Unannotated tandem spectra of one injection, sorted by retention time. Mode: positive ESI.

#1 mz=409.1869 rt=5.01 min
87.0262 4
89.0439 6
116.0529 67
117.0556 6
118.0686 5
128.1464 3
130.0662 6
169.9188 4
172.1145 100
173.1146 6
204.0863 54
205.0877 8
248.9722 7
273.2130 4

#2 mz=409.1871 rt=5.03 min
79.0156 4
89.0417 5
105.9805 8
116.0513 49
128.1428 9
148.0253 11
172.1135 100
173.1150 5
177.1933 5
204.0857 34
283.0550 5

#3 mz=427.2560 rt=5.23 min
179.0060 41
182.9955 14
194.9980 16
197.0108 79
198.9882 50
210.9885 18
211.9926 17
213.0063 98
214.9856 54
215.0225 13
217.0029 30
229.0001 100
231.0182 23
232.9947 34
234.0011 26
247.0121 47
265.0737 17
295.0820 18

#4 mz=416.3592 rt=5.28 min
79.0201 100
80.0230 7
81.0683 6
111.0807 9
111.1189 7
135.1178 7
142.1226 15
149.1336 9
170.1515 8
191.1811 15
206.2002 7
212.2064 9
252.2755 6
283.2972 7
303.3077 15
321.3157 26
338.3441 72
339.3458 8

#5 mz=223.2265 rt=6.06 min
79.0492 13
81.0692 5
91.0542 13
103.9561 8
105.0702 33
107.0842 12
108.0868 26
109.0990 7
110.1063 10
119.0562 6
121.1030 10
124.1201 12
137.1339 8
149.1338 24
150.1058 7
150.1351 100

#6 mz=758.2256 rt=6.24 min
91.0573 19
149.0445 17
167.0557 55
225.0406 50
226.0445 8
239.0934 47
281.0483 15
285.0120 14
299.0612 100
300.0639 18
344.9782 16
355.0705 21
359.0297 36
415.0369 18
429.0865 29
503.1085 33
504.1068 11
758.2197 16

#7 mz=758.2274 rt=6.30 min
91.0581 33
109.0676 14
149.0444 30
167.0546 89
225.0431 42
239.0970 34
281.0521 29
299.0638 100
300.0626 21
301.0613 16
344.9765 20
355.0724 23
359.0275 39
360.0265 18
415.0417 19
429.0886 41
503.1084 46
758.2222 35

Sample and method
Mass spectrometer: Maxis II HD Bruker q-TOF
Sample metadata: run type: standard
Data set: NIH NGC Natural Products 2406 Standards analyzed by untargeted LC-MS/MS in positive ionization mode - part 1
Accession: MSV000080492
